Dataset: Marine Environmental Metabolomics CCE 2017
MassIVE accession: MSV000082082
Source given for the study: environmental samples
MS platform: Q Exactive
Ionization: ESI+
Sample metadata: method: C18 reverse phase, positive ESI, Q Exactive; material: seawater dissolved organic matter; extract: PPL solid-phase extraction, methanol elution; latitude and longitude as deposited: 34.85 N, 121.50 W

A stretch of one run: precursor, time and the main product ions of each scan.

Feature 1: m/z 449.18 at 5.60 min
449.178 / 1000;
431.167 / 421;
385.163 / 297;
367.154 / 242;
413.154 / 209;
339.160 / 207;
109.065 / 175;
157.101 / 165;
123.081 / 164;
447.348 / 164;
93.070 / 159;
403.175 / 158;
161.096 / 157;
215.107 / 155;
95.086 / 154;
135.081 / 151;
255.138 / 146;
137.060 / 145;
349.142 / 144;
227.107 / 143;
173.096 / 140;
209.133 / 139

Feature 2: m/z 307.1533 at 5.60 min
307.152 / 1000;
289.144 / 301;
261.149 / 243;
243.138 / 213;
215.107 / 154;
145.101 / 152;
201.128 / 144;
187.112 / 134;
173.133 / 132;
119.086 / 128;
271.133 / 125;
229.122 / 124;
159.117 / 121;
173.097 / 117;
243.101 / 114;
157.101 / 111;
261.111 / 109;
171.117 / 108;
107.086 / 100;
271.166 / 99;
289.108 / 96;
109.065 / 96

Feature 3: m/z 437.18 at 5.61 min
437.178 / 1000;
419.168 / 478;
373.166 / 469;
401.158 / 431;
355.155 / 379;
327.159 / 246;
135.080 / 242;
95.049 / 238;
109.065 / 228;
309.149 / 219;
355.192 / 219;
345.171 / 219;
161.097 / 216;
133.101 / 215;
313.143 / 210;
241.123 / 209;
391.176 / 202;
267.137 / 196;
383.146 / 194;
253.123 / 194;
295.133 / 192;
107.086 / 192

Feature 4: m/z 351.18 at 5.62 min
333.133 / 1000;
351.180 / 854;
287.128 / 734;
333.170 / 721;
315.159 / 683;
305.138 / 618;
287.164 / 582;
259.133 / 563;
241.123 / 558;
289.143 / 540;
315.122 / 463;
269.153 / 407;
245.117 / 388;
217.123 / 384;
269.117 / 378;
171.117 / 375;
187.112 / 368;
305.174 / 351;
161.096 / 349;
199.112 / 348;
157.102 / 344;
119.086 / 339

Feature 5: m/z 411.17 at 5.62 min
214.145 / 1000;
367.296 / 999;
231.171 / 924;
375.140 / 875;
329.139 / 873;
347.150 / 742;
393.150 / 720;
154.123 / 634;
301.142 / 634;
375.183 / 568;
329.174 / 550;
133.101 / 532;
311.164 / 527;
287.128 / 490;
333.133 / 462;
357.172 / 456;
283.133 / 432;
123.080 / 414;
299.232 / 412;
109.065 / 409;
107.086 / 390;
283.170 / 389

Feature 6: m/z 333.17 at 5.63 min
333.170 / 1000;
315.160 / 524;
287.164 / 369;
269.154 / 294;
287.129 / 262;
241.123 / 235;
297.148 / 229;
315.123 / 219;
157.102 / 193;
227.107 / 168;
171.117 / 168;
227.143 / 168;
107.086 / 160;
161.096 / 157;
159.117 / 155;
173.096 / 152;
269.120 / 149;
119.086 / 148;
183.117 / 148;
145.102 / 147;
199.112 / 145;
109.065 / 144

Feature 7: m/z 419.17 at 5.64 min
419.168 / 1000;
401.155 / 258;
355.154 / 192;
383.189 / 134;
373.165 / 122;
95.086 / 116;
313.142 / 108;
107.086 / 108;
401.198 / 107;
281.153 / 106;
309.148 / 105;
327.157 / 102;
135.081 / 96;
123.081 / 95;
109.065 / 92;
383.140 / 92;
355.191 / 91;
337.180 / 90;
93.070 / 90;
95.049 / 89;
119.086 / 89;
159.080 / 88

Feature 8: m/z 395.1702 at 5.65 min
395.169 / 1000;
331.154 / 830;
377.160 / 784;
359.149 / 583;
313.143 / 557;
285.149 / 479;
349.165 / 390;
317.139 / 358;
271.133 / 326;
267.138 / 310;
335.148 / 295;
303.159 / 291;
341.139 / 288;
257.117 / 277;
157.102 / 264;
243.138 / 260;
289.143 / 259;
145.101 / 258;
225.128 / 256;
229.123 / 250;
95.049 / 244;
161.096 / 235

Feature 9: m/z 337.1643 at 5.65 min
337.164 / 1000;
319.154 / 712;
273.149 / 588;
301.143 / 496;
291.159 / 394;
255.138 / 342;
245.153 / 333;
231.138 / 284;
319.118 / 278;
291.123 / 249;
185.133 / 245;
217.122 / 239;
171.117 / 237;
157.101 / 236;
213.128 / 235;
259.133 / 235;
273.113 / 235;
159.117 / 230;
227.143 / 223;
203.107 / 218;
173.097 / 218;
245.117 / 205

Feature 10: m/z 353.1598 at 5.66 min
335.149 / 1000;
353.159 / 988;
289.144 / 938;
317.139 / 786;
271.133 / 689;
243.138 / 570;
307.154 / 483;
229.123 / 420;
275.128 / 384;
247.132 / 382;
299.128 / 370;
201.128 / 362;
261.148 / 354;
145.101 / 319;
119.086 / 311;
187.112 / 308;
135.080 / 294;
159.117 / 288;
317.175 / 282;
173.096 / 281;
245.154 / 276;
109.065 / 264

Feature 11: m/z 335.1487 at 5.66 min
335.148 / 1000;
271.133 / 384;
317.139 / 376;
289.143 / 353;
243.138 / 294;
136.076 / 253;
317.175 / 240;
299.128 / 191;
271.169 / 179;
229.123 / 178;
299.164 / 172;
225.128 / 155;
157.101 / 145;
185.132 / 141;
150.055 / 140;
171.117 / 139;
253.123 / 138;
215.107 / 131;
197.132 / 128;
187.112 / 127;
109.065 / 127;
107.086 / 125

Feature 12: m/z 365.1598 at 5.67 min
365.159 / 1000;
301.143 / 681;
347.149 / 672;
329.138 / 497;
255.138 / 407;
283.133 / 399;
319.155 / 397;
329.175 / 334;
213.128 / 328;
241.123 / 302;
347.186 / 278;
273.149 / 268;
199.112 / 264;
259.133 / 264;
301.180 / 244;
171.117 / 241;
187.112 / 236;
135.080 / 234;
161.096 / 231;
109.065 / 229;
107.086 / 229;
283.169 / 228

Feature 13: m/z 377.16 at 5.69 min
377.158 / 1000;
359.149 / 400;
313.143 / 336;
331.154 / 282;
285.148 / 231;
341.139 / 213;
359.187 / 201;
267.138 / 178;
341.176 / 165;
313.180 / 151;
295.133 / 139;
119.086 / 133;
157.101 / 128;
269.153 / 123;
107.086 / 120;
225.128 / 119;
199.112 / 115;
243.138 / 113;
183.117 / 113;
317.139 / 112;
257.154 / 111;
271.133 / 109

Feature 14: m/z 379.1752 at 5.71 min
379.174 / 1000;
315.159 / 474;
361.166 / 455;
297.148 / 342;
343.154 / 333;
361.127 / 271;
269.154 / 255;
333.170 / 239;
287.164 / 212;
333.133 / 201;
273.148 / 184;
315.122 / 183;
173.097 / 177;
255.138 / 177;
159.117 / 175;
157.101 / 173;
325.144 / 173;
187.112 / 170;
107.086 / 167;
241.123 / 165;
109.065 / 165;
119.086 / 164

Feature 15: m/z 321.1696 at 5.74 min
321.169 / 1000;
303.159 / 692;
257.154 / 497;
275.164 / 401;
289.155 / 366;
303.123 / 360;
275.128 / 347;
285.148 / 327;
157.101 / 290;
187.148 / 274;
215.143 / 272;
243.138 / 267;
159.117 / 263;
171.117 / 263;
257.121 / 259;
229.122 / 255;
261.148 / 240;
215.107 / 225;
187.112 / 224;
175.112 / 217;
173.132 / 217;
145.101 / 215

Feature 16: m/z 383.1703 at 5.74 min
319.154 / 1000;
365.160 / 982;
301.143 / 955;
347.150 / 804;
273.148 / 664;
191.107 / 508;
259.133 / 497;
329.138 / 471;
255.138 / 467;
173.096 / 448;
213.128 / 434;
283.133 / 413;
241.122 / 406;
149.096 / 398;
109.065 / 397;
189.091 / 389;
123.081 / 364;
107.086 / 363;
231.138 / 358;
159.117 / 354;
171.117 / 354;
217.123 / 353

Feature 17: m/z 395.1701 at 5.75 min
395.165 / 1000;
377.158 / 815;
331.154 / 779;
359.149 / 674;
313.143 / 617;
285.148 / 587;
349.165 / 418;
341.138 / 417;
303.159 / 367;
271.133 / 344;
243.138 / 319;
317.138 / 293;
107.086 / 284;
133.101 / 267;
295.132 / 257;
123.080 / 254;
187.111 / 254;
313.179 / 252;
157.102 / 246;
161.096 / 239;
359.187 / 239;
109.065 / 238

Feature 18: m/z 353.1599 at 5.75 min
335.149 / 1000;
353.158 / 877;
289.143 / 806;
271.133 / 785;
317.138 / 696;
243.138 / 602;
229.123 / 508;
307.154 / 437;
187.112 / 397;
215.107 / 372;
247.133 / 353;
159.117 / 351;
261.148 / 346;
157.102 / 329;
275.128 / 322;
317.175 / 320;
201.127 / 317;
145.101 / 312;
173.096 / 309;
173.132 / 299;
119.086 / 296;
299.128 / 294

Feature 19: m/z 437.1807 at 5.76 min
437.175 / 1000;
419.168 / 696;
373.165 / 568;
401.157 / 498;
327.160 / 417;
355.154 / 412;
391.177 / 333;
107.086 / 318;
345.171 / 313;
313.143 / 308;
309.148 / 306;
383.144 / 306;
123.080 / 295;
109.065 / 290;
337.143 / 287;
285.148 / 284;
159.117 / 272;
135.080 / 272;
93.070 / 272;
253.122 / 270;
267.137 / 263;
355.192 / 256

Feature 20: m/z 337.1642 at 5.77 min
337.164 / 1000;
319.154 / 900;
273.149 / 651;
301.143 / 541;
291.159 / 479;
245.154 / 405;
231.138 / 403;
255.138 / 364;
217.122 / 326;
319.117 / 315;
213.127 / 311;
185.133 / 301;
159.117 / 286;
171.117 / 278;
227.143 / 277;
157.102 / 263;
259.133 / 256;
191.107 / 252;
119.086 / 250;
236.129 / 247;
145.101 / 246;
187.112 / 241

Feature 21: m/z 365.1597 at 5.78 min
365.158 / 1000;
347.149 / 541;
301.143 / 495;
319.155 / 344;
329.138 / 313;
255.138 / 297;
273.149 / 255;
283.132 / 245;
329.175 / 242;
347.186 / 235;
301.179 / 232;
135.080 / 225;
241.122 / 225;
259.133 / 195;
157.101 / 190;
213.128 / 189;
145.101 / 180;
245.116 / 175;
171.117 / 171;
203.107 / 168;
107.086 / 163;
185.133 / 161

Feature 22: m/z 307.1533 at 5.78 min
307.153 / 1000;
289.144 / 432;
261.149 / 353;
243.138 / 346;
289.179 / 235;
215.143 / 208;
187.112 / 197;
159.117 / 191;
271.133 / 190;
289.108 / 188;
171.117 / 183;
173.096 / 179;
145.101 / 175;
201.128 / 167;
173.133 / 166;
229.122 / 166;
271.168 / 165;
119.085 / 164;
109.065 / 154;
107.086 / 148;
157.102 / 146;
247.131 / 144

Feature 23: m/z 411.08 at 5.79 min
347.150 / 1000;
175.007 / 857;
393.148 / 790;
375.139 / 596;
329.171 / 593;
245.083 / 588;
137.060 / 573;
329.144 / 532;
393.201 / 514;
375.186 / 498;
301.143 / 469;
139.031 / 462;
151.076 / 441;
109.065 / 436;
365.158 / 424;
161.096 / 416;
95.049 / 411;
157.101 / 411;
121.102 / 407;
347.187 / 404;
311.164 / 400;
227.108 / 396

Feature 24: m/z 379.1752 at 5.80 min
363.144 / 1000;
317.138 / 965;
363.182 / 885;
345.171 / 840;
271.133 / 830;
317.175 / 792;
335.148 / 769;
299.164 / 738;
345.134 / 690;
289.144 / 583;
327.160 / 574;
299.128 / 535;
271.169 / 533;
243.139 / 531;
229.123 / 490;
133.101 / 483;
257.154 / 471;
159.117 / 470;
119.086 / 460;
173.096 / 442;
161.097 / 433;
303.159 / 426

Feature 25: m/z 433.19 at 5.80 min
433.189 / 1000;
415.176 / 322;
369.171 / 229;
397.163 / 194;
107.086 / 178;
387.183 / 168;
119.085 / 165;
323.164 / 161;
109.065 / 148;
351.160 / 145;
145.102 / 144;
121.101 / 143;
281.152 / 140;
133.101 / 128;
105.070 / 127;
93.070 / 126;
341.175 / 124;
121.065 / 123;
123.081 / 123;
149.096 / 123;
185.097 / 121;
197.133 / 120

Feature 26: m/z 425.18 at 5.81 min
343.155 / 1000;
389.157 / 966;
407.169 / 840;
361.166 / 818;
315.159 / 686;
119.085 / 616;
109.065 / 610;
381.188 / 595;
135.081 / 581;
121.101 / 572;
123.081 / 556;
379.179 / 555;
283.133 / 539;
163.076 / 538;
147.081 / 531;
371.148 / 524;
95.086 / 523;
161.096 / 514;
145.102 / 502;
121.065 / 501;
133.101 / 482;
325.143 / 477

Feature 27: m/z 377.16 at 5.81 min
377.158 / 1000;
359.149 / 338;
313.143 / 304;
331.154 / 303;
341.138 / 195;
313.179 / 180;
285.149 / 171;
295.132 / 165;
359.187 / 164;
341.176 / 145;
267.138 / 144;
253.122 / 135;
225.128 / 132;
239.143 / 124;
271.133 / 122;
109.065 / 122;
269.154 / 117;
145.102 / 116;
295.169 / 114;
171.117 / 112;
211.112 / 106;
159.117 / 106

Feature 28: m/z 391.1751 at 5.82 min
149.024 / 1000;
391.174 / 818;
373.166 / 312;
327.159 / 231;
345.170 / 200;
355.155 / 180;
299.164 / 158;
309.148 / 147;
373.127 / 139;
285.148 / 137;
281.154 / 134;
267.138 / 131;
239.143 / 129;
331.154 / 122;
167.034 / 110;
183.117 / 110;
173.097 / 104;
225.128 / 98;
119.086 / 98;
145.101 / 96;
253.158 / 95;
327.196 / 94

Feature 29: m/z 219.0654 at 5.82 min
175.076 / 1000;
160.052 / 328;
219.065 / 180;
205.050 / 180;
187.039 / 167;
143.049 / 126;
159.044 / 100;
145.101 / 74;
159.117 / 49;
115.054 / 44;
91.054 / 40;
131.049 / 31;
116.062 / 31;
173.096 / 27;
119.049 / 25;
187.112 / 23;
173.133 / 23;
131.086 / 22;
103.054 / 22

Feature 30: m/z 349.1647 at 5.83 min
349.164 / 1000;
331.154 / 593;
285.148 / 489;
303.159 / 387;
313.143 / 325;
257.154 / 242;
243.138 / 239;
267.138 / 228;
197.133 / 203;
157.101 / 196;
239.144 / 191;
331.192 / 182;
173.096 / 173;
289.144 / 172;
225.128 / 163;
211.112 / 163;
231.102 / 161;
257.117 / 159;
145.101 / 158;
109.065 / 154;
107.086 / 153;
229.122 / 148

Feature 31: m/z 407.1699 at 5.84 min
407.168 / 1000;
389.156 / 460;
343.155 / 352;
371.145 / 288;
361.165 / 277;
325.143 / 276;
297.148 / 269;
389.207 / 251;
325.180 / 235;
371.189 / 228;
343.191 / 202;
315.158 / 198;
269.153 / 166;
119.086 / 161;
135.080 / 160;
283.132 / 154;
159.117 / 152;
157.102 / 151;
105.070 / 150;
329.139 / 149;
173.096 / 147;
145.101 / 142

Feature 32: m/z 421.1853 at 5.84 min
421.186 / 1000;
403.177 / 427;
357.170 / 370;
339.159 / 284;
385.165 / 263;
375.183 / 224;
311.164 / 202;
109.065 / 188;
95.049 / 186;
269.153 / 185;
297.148 / 184;
119.085 / 177;
107.086 / 167;
403.135 / 160;
93.070 / 158;
315.158 / 144;
241.122 / 140;
311.127 / 139;
329.175 / 139;
329.138 / 136;
145.102 / 135;
121.101 / 134

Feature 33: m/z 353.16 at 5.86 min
335.148 / 1000;
289.143 / 955;
353.158 / 896;
317.138 / 700;
307.153 / 648;
243.138 / 583;
271.133 / 538;
261.149 / 470;
229.123 / 468;
317.175 / 381;
275.128 / 367;
145.101 / 364;
159.117 / 360;
119.086 / 354;
335.186 / 339;
187.112 / 331;
201.128 / 329;
171.117 / 312;
271.169 / 296;
107.086 / 287;
183.117 / 287;
133.101 / 281

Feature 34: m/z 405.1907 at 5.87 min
405.191 / 1000;
387.186 / 352;
387.135 / 266;
369.170 / 251;
323.164 / 247;
341.176 / 231;
341.138 / 212;
107.086 / 196;
359.187 / 169;
267.138 / 154;
119.086 / 152;
171.118 / 151;
299.164 / 145;
281.153 / 143;
157.101 / 141;
359.148 / 128;
225.129 / 128;
295.132 / 127;
183.117 / 127;
313.143 / 126;
213.128 / 123;
243.138 / 119

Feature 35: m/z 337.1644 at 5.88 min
337.164 / 1000;
319.155 / 770;
273.149 / 714;
301.143 / 514;
291.159 / 391;
255.138 / 351;
231.138 / 318;
227.143 / 302;
171.117 / 295;
245.153 / 288;
185.133 / 267;
213.127 / 265;
259.132 / 239;
157.101 / 238;
319.117 / 234;
145.101 / 232;
159.117 / 225;
203.107 / 224;
291.123 / 215;
93.070 / 208;
217.123 / 208;
133.101 / 207

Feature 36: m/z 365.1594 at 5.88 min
365.158 / 1000;
301.143 / 650;
347.150 / 610;
319.154 / 529;
329.138 / 428;
255.138 / 407;
273.149 / 379;
283.133 / 347;
329.175 / 331;
301.179 / 329;
347.186 / 326;
171.117 / 321;
283.169 / 277;
259.133 / 264;
213.128 / 255;
135.080 / 246;
227.143 / 240;
157.101 / 239;
241.122 / 238;
173.097 / 228;
159.117 / 225;
203.106 / 225

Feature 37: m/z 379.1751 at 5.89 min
379.174 / 1000;
361.165 / 527;
315.159 / 509;
343.155 / 405;
297.148 / 377;
269.154 / 333;
333.170 / 272;
255.138 / 209;
287.164 / 192;
301.143 / 184;
171.117 / 182;
361.127 / 182;
241.123 / 180;
273.148 / 178;
227.143 / 174;
213.128 / 169;
159.081 / 168;
227.107 / 163;
159.117 / 157;
173.096 / 155;
333.132 / 152;
119.086 / 152

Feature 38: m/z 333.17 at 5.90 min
333.169 / 1000;
315.159 / 452;
95.086 / 448;
315.093 / 419;
119.086 / 404;
269.154 / 384;
287.164 / 361;
81.070 / 325;
105.070 / 304;
109.101 / 296;
97.101 / 278;
189.164 / 250;
287.129 / 228;
165.091 / 225;
107.086 / 223;
241.122 / 223;
83.086 / 202;
145.101 / 194;
157.102 / 192;
133.101 / 190;
93.070 / 185;
269.118 / 184

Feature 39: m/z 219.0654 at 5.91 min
175.076 / 1000;
160.052 / 306;
219.065 / 232;
187.039 / 173;
205.050 / 165;
143.049 / 135;
159.117 / 131;
159.044 / 111;
173.133 / 104;
145.101 / 88;
131.086 / 78;
173.096 / 65;
91.054 / 57;
159.081 / 53;
201.090 / 50;
201.127 / 45;
105.070 / 43;
119.086 / 43;
115.054 / 42;
131.049 / 36;
177.128 / 32;
117.070 / 32

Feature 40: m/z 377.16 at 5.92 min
377.158 / 1000;
313.143 / 292;
359.149 / 291;
331.154 / 272;
285.148 / 239;
359.187 / 194;
341.176 / 155;
341.139 / 155;
313.179 / 147;
267.138 / 141;
295.132 / 129;
157.101 / 115;
211.113 / 109;
269.153 / 106;
271.133 / 105;
243.138 / 104;
295.169 / 101;
183.117 / 100;
171.116 / 99;
253.121 / 98;
315.158 / 95;
213.128 / 94

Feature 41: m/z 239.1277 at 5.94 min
193.122 / 1000;
239.127 / 534;
221.118 / 390;
179.107 / 182;
175.112 / 180;
133.101 / 146;
197.117 / 131;
107.086 / 129;
161.096 / 122;
147.117 / 120;
137.060 / 105;
193.086 / 103;
203.106 / 101;
121.101 / 101;
109.065 / 93;
123.080 / 88;
151.112 / 88;
119.086 / 85;
135.081 / 83;
93.070 / 82;
105.070 / 79;
135.117 / 73

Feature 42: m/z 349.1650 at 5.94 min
349.165 / 1000;
331.154 / 518;
285.148 / 389;
303.159 / 353;
257.153 / 280;
313.143 / 271;
243.138 / 202;
157.101 / 190;
145.101 / 183;
267.138 / 182;
171.117 / 180;
97.065 / 179;
197.133 / 179;
229.123 / 174;
271.133 / 170;
239.143 / 165;
175.112 / 160;
331.192 / 153;
159.117 / 151;
105.070 / 150;
161.096 / 150;
187.112 / 147

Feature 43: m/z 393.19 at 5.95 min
393.191 / 1000;
375.181 / 468;
329.175 / 452;
357.170 / 376;
329.138 / 345;
311.164 / 337;
375.143 / 333;
283.133 / 307;
283.169 / 302;
347.149 / 302;
301.143 / 260;
241.123 / 224;
347.186 / 204;
157.101 / 201;
145.101 / 194;
311.127 / 193;
107.085 / 189;
357.133 / 186;
287.164 / 186;
255.138 / 182;
273.148 / 182;
119.085 / 179

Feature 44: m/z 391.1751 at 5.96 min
149.023 / 1000;
391.174 / 755;
373.165 / 290;
327.159 / 256;
355.154 / 176;
345.171 / 173;
281.154 / 156;
309.148 / 147;
285.148 / 141;
267.139 / 134;
107.086 / 124;
183.117 / 113;
299.164 / 108;
167.034 / 107;
355.190 / 103;
313.143 / 95;
121.101 / 94;
199.112 / 92;
197.133 / 92;
119.086 / 89;
345.132 / 88;
329.174 / 86

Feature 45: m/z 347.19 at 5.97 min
329.175 / 1000;
301.143 / 844;
283.133 / 758;
329.138 / 729;
283.169 / 722;
271.131 / 618;
255.138 / 609;
301.179 / 556;
311.164 / 473;
133.101 / 442;
213.128 / 442;
159.117 / 432;
171.117 / 427;
241.122 / 418;
105.070 / 406;
119.086 / 395;
209.133 / 392;
185.096 / 382;
95.086 / 381;
157.101 / 371;
197.133 / 367;
183.117 / 355

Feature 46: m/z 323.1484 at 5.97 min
323.148 / 1000;
305.138 / 680;
259.133 / 567;
231.138 / 471;
277.143 / 455;
305.175 / 453;
287.164 / 406;
217.123 / 393;
287.127 / 327;
171.117 / 271;
145.101 / 264;
259.169 / 237;
107.086 / 233;
119.086 / 232;
241.123 / 230;
133.101 / 226;
203.107 / 225;
213.128 / 220;
157.101 / 216;
199.112 / 212;
185.133 / 211;
109.065 / 208

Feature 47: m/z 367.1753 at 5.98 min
367.174 / 1000;
303.158 / 809;
349.166 / 757;
331.154 / 714;
285.148 / 613;
257.154 / 443;
321.170 / 433;
119.085 / 425;
243.138 / 420;
303.122 / 382;
313.143 / 371;
201.128 / 347;
187.112 / 340;
261.149 / 327;
107.086 / 324;
229.123 / 323;
349.127 / 318;
289.143 / 317;
215.107 / 312;
109.065 / 309;
145.101 / 305;
157.102 / 305

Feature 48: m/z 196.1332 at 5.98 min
178.123 / 1000;
196.133 / 921;
150.091 / 104;
150.127 / 28;
122.096 / 26;
105.070 / 24;
113.964 / 23;
133.065 / 22;
107.086 / 20

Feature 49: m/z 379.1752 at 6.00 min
379.174 / 1000;
361.164 / 454;
315.159 / 448;
343.154 / 308;
297.148 / 264;
269.153 / 246;
333.170 / 235;
287.164 / 184;
273.148 / 171;
255.139 / 162;
173.097 / 156;
301.143 / 154;
325.144 / 154;
315.122 / 141;
213.127 / 138;
227.144 / 134;
107.085 / 127;
157.102 / 124;
271.169 / 124;
145.101 / 122;
135.081 / 121;
119.086 / 120

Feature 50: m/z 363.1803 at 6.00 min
363.180 / 1000;
345.170 / 472;
299.164 / 377;
327.159 / 301;
345.133 / 262;
317.175 / 255;
299.128 / 221;
317.139 / 202;
281.154 / 194;
271.169 / 194;
285.149 / 188;
257.154 / 179;
239.144 / 151;
157.102 / 150;
303.159 / 147;
253.158 / 145;
171.117 / 141;
145.101 / 139;
257.117 / 135;
185.132 / 135;
225.128 / 134;
243.138 / 134

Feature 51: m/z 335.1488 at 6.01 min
335.147 / 1000;
317.139 / 523;
289.143 / 373;
271.133 / 356;
317.175 / 327;
243.138 / 290;
299.164 / 286;
299.128 / 255;
271.169 / 243;
229.122 / 209;
157.102 / 204;
225.128 / 181;
171.117 / 174;
145.101 / 172;
211.112 / 162;
215.107 / 159;
187.113 / 156;
289.179 / 154;
107.086 / 153;
183.117 / 150;
119.086 / 146;
159.117 / 142

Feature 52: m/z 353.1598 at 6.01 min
335.149 / 1000;
289.143 / 912;
353.159 / 754;
317.138 / 711;
243.138 / 636;
271.133 / 585;
229.123 / 538;
307.154 / 529;
261.149 / 477;
247.133 / 443;
317.175 / 415;
161.096 / 382;
201.127 / 380;
107.086 / 359;
157.101 / 354;
245.154 / 344;
187.112 / 343;
171.117 / 329;
159.117 / 328;
119.086 / 325;
275.128 / 317;
133.101 / 315

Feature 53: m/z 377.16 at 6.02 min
377.158 / 1000;
359.149 / 183;
313.143 / 158;
331.154 / 146;
359.186 / 121;
341.176 / 102;
313.180 / 102;
285.149 / 93;
341.138 / 82;
271.133 / 82;
267.138 / 81;
145.101 / 74;
225.128 / 71;
211.112 / 70;
197.133 / 70;
331.190 / 65;
131.086 / 64;
239.142 / 63;
243.138 / 63;
107.086 / 62;
269.154 / 62;
157.101 / 61

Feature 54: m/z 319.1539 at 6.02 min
319.153 / 1000;
301.143 / 313;
273.149 / 262;
255.138 / 209;
301.180 / 188;
213.127 / 131;
283.169 / 120;
283.133 / 119;
227.143 / 118;
263.091 / 115;
259.133 / 111;
159.117 / 99;
157.102 / 97;
245.153 / 95;
171.117 / 94;
185.133 / 94;
145.101 / 94;
231.137 / 93;
199.111 / 92;
173.096 / 90;
241.123 / 90;
105.070 / 88

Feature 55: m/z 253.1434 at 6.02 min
235.133 / 1000;
207.138 / 866;
253.143 / 702;
217.123 / 472;
189.127 / 289;
193.122 / 289;
97.065 / 233;
151.112 / 170;
175.112 / 164;
93.070 / 157;
151.076 / 156;
133.101 / 154;
147.117 / 151;
161.096 / 151;
123.081 / 150;
119.086 / 148;
107.086 / 138;
95.086 / 137;
137.096 / 125;
193.086 / 118;
83.049 / 117;
207.104 / 113

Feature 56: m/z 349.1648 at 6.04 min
349.164 / 1000;
331.154 / 550;
303.159 / 408;
285.149 / 401;
313.143 / 275;
257.153 / 266;
243.138 / 220;
267.138 / 183;
171.117 / 173;
225.128 / 159;
197.132 / 147;
239.143 / 147;
157.102 / 147;
119.086 / 138;
331.191 / 137;
159.117 / 132;
145.101 / 131;
215.107 / 128;
271.133 / 125;
303.123 / 118;
107.086 / 117;
289.144 / 117

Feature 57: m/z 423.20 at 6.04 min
405.197 / 1000;
423.203 / 996;
341.175 / 941;
359.188 / 814;
359.149 / 756;
405.144 / 737;
387.184 / 622;
145.101 / 588;
191.107 / 566;
119.086 / 561;
157.101 / 555;
299.164 / 552;
377.158 / 552;
109.065 / 539;
313.180 / 531;
281.153 / 500;
285.149 / 486;
369.173 / 484;
183.116 / 480;
387.136 / 472;
161.096 / 454;
313.143 / 448

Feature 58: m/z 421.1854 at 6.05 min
421.185 / 1000;
403.174 / 415;
357.170 / 342;
385.161 / 264;
339.159 / 249;
375.182 / 211;
311.164 / 208;
119.086 / 202;
109.065 / 188;
145.101 / 174;
297.148 / 167;
157.101 / 167;
187.112 / 164;
133.101 / 159;
385.211 / 152;
283.133 / 148;
403.215 / 147;
159.117 / 146;
283.170 / 143;
107.086 / 143;
121.101 / 137;
183.117 / 131

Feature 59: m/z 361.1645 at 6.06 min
361.164 / 1000;
343.154 / 303;
315.159 / 192;
297.148 / 171;
325.144 / 125;
343.191 / 117;
255.138 / 110;
269.154 / 107;
171.117 / 88;
297.184 / 87;
209.133 / 87;
157.101 / 84;
279.138 / 79;
119.086 / 76;
161.096 / 74;
145.101 / 73;
301.143 / 71;
197.132 / 68;
183.117 / 67;
159.117 / 66;
109.065 / 66;
299.163 / 65

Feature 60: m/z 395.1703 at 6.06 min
395.165 / 1000;
377.157 / 684;
331.154 / 549;
359.149 / 523;
313.143 / 467;
285.148 / 432;
349.166 / 406;
243.138 / 312;
271.133 / 281;
171.117 / 279;
317.138 / 246;
119.086 / 244;
303.159 / 238;
161.097 / 234;
175.112 / 233;
173.096 / 233;
359.186 / 231;
203.107 / 230;
215.108 / 227;
149.096 / 226;
257.154 / 226;
229.123 / 226

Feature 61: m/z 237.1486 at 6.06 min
237.149 / 1000;
159.117 / 286;
181.086 / 156;
219.138 / 128;
177.128 / 117;
163.076 / 103;
135.080 / 73;
109.065 / 70;
121.065 / 65;
137.060 / 63;
131.086 / 62;
191.107 / 59;
107.086 / 56;
173.132 / 55;
119.086 / 54;
93.070 / 50;
133.101 / 49;
139.075 / 49;
191.143 / 49;
149.096 / 47;
121.101 / 44;
201.128 / 42

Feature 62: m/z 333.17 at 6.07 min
333.169 / 1000;
315.159 / 490;
287.164 / 303;
269.154 / 277;
297.148 / 208;
287.128 / 207;
315.123 / 203;
157.101 / 173;
227.143 / 165;
171.117 / 161;
241.123 / 159;
241.159 / 155;
159.117 / 148;
213.128 / 140;
255.138 / 139;
185.132 / 134;
107.085 / 131;
187.112 / 128;
145.101 / 128;
95.086 / 127;
119.085 / 124;
273.149 / 122

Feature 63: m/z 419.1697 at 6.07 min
419.168 / 1000;
401.153 / 188;
401.203 / 170;
355.153 / 144;
383.188 / 125;
107.086 / 124;
355.194 / 123;
383.143 / 114;
309.148 / 112;
357.169 / 106;
327.159 / 105;
373.163 / 105;
171.117 / 102;
109.065 / 101;
119.086 / 100;
145.101 / 98;
133.101 / 98;
121.101 / 95;
309.184 / 94;
123.081 / 88;
337.176 / 88;
187.112 / 87
